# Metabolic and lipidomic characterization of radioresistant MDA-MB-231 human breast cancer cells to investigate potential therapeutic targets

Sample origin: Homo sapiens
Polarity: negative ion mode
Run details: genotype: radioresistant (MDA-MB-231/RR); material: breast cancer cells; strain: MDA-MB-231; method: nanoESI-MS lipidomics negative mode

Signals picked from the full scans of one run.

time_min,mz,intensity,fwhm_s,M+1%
1.79,564.6,1.2e4,3,-
1.79,610.0,9.6e3,7,-
1.80,788.5,1.4e4,10,-
1.80,565.9,8.9e3,3,-
1.80,578.0,7.6e3,8,-
1.80,558.7,7.8e3,1,-
1.80,612.5,7.6e3,9,-
1.81,596.1,7.3e3,6,-
1.81,666.2,7.3e3,5,59
1.81,761.2,9.8e3,8,45
1.82,616.0,8.6e3,6,-
1.82,787.1,1.6e4,6,-
1.82,610.4,1.0e4,7,-
1.82,758.0,8.6e3,13,64
1.82,607.0,7.7e3,6,-
1.82,614.0,7.2e3,14,-
1.82,786.3,2.3e4,6,69
1.82,807.7,1.7e4,8,54
1.82,565.0,1.4e4,10,-
1.82,566.2,1.0e4,14,-
1.82,608.1,9.2e3,3,-
1.82,562.1,9.1e3,4,-
1.82,612.3,8.2e3,2,-
1.82,783.7,7.6e3,3,-
1.82,806.2,7.4e3,9,-
1.83,563.0,2.1e4,4,-
1.83,537.1,1.5e4,10,-
1.83,787.9,1.4e4,12,-
1.83,585.9,1.3e4,2,-
1.83,561.0,1.0e4,6,-
1.83,608.4,9.5e3,10,-
1.83,582.8,9.0e3,27,-
1.83,535.6,8.0e3,4,-
1.83,809.4,7.7e3,7,-
1.83,809.6,7.6e3,3,-
1.83,559.2,7.4e3,10,-
1.83,611.4,7.3e3,8,-
1.83,584.9,2.0e4,9,54
1.83,564.2,1.4e4,6,-
1.83,760.2,1.4e4,13,-
1.83,535.1,1.1e4,7,-
1.83,566.4,9.4e3,1,-
1.83,609.0,9.2e3,7,-
1.83,582.5,8.3e3,19,-
1.83,758.2,7.7e3,13,72
1.83,563.3,2.1e4,8,-
1.83,584.2,1.4e4,7,-
1.83,594.2,1.3e4,4,-
1.83,587.0,1.1e4,7,61
1.83,535.1,1.1e4,4,-
1.83,610.9,9.2e3,8,-
1.83,609.4,9.1e3,1,-
1.83,609.1,9.0e3,4,-
1.83,610.5,8.8e3,3,-
1.83,784.0,7.7e3,9,-
1.83,785.4,1.7e4,1,-
1.83,807.3,1.4e4,3,-
1.83,586.8,1.1e4,7,60
1.83,561.6,8.6e3,4,-
1.85,584.3,1.4e4,5,-
1.86,785.6,1.9e4,6,-
1.86,808.3,1.0e4,2,-
1.86,578.1,7.2e3,5,-
1.86,609.8,8.0e3,7,-
1.86,564.2,1.6e4,8,-
1.87,565.2,1.3e4,6,-
1.87,536.7,1.1e4,1,-
1.88,885.6,9.8e3,7,50
1.88,561.2,8.2e3,4,-
1.88,536.3,7.3e3,6,-
1.88,788.2,1.5e4,9,-
1.89,885.8,7.8e3,1,-
1.89,594.2,1.3e4,4,-
1.89,610.2,9.4e3,3,-
1.89,561.9,8.0e3,2,-
1.90,535.0,9.3e3,5,-
1.90,666.2,7.9e3,2,45
1.90,785.2,1.0e4,3,-
1.90,562.8,1.8e4,3,-
1.90,612.5,7.2e3,3,-
1.90,536.4,8.1e3,5,-
1.90,885.6,1.0e4,6,-
1.90,566.4,8.0e3,1,-
1.91,565.4,1.0e4,1,-
1.91,596.2,7.7e3,7,-
1.91,788.3,1.5e4,7,45
1.91,609.2,8.8e3,5,-
1.91,606.5,7.2e3,5,-
1.91,564.5,1.2e4,6,-
1.91,761.4,8.3e3,8,-
1.92,807.9,1.6e4,11,61
1.92,807.4,1.3e4,7,-
1.92,586.2,1.0e4,6,-
1.92,560.9,8.0e3,2,-
1.92,785.9,2.3e4,6,60
1.92,584.9,2.1e4,6,53
1.92,608.9,1.1e4,3,-
1.92,610.2,1.0e4,3,-
1.92,787.8,1.4e4,3,-
1.93,537.2,1.1e4,1,-
1.93,807.0,1.1e4,4,-
1.93,789.3,9.3e3,8,-
1.93,747.6,7.5e3,4,57
1.93,578.2,9.0e3,7,-
1.93,585.5,1.4e4,1,-
1.93,594.2,1.3e4,4,-
1.94,563.1,2.0e4,6,-
1.94,787.8,1.5e4,24,-
1.94,534.9,8.5e3,3,-
1.94,808.0,1.4e4,5,66
1.94,608.4,8.7e3,4,-
1.94,610.5,8.3e3,1,-
1.94,760.4,1.0e4,3,-
1.95,761.0,9.0e3,5,-
1.96,586.2,8.5e3,3,-
1.97,786.4,1.6e4,2,-
1.97,666.1,8.5e3,2,-
1.98,786.5,1.6e4,1,-
1.98,885.6,1.2e4,1,-
1.99,788.8,1.1e4,1,-
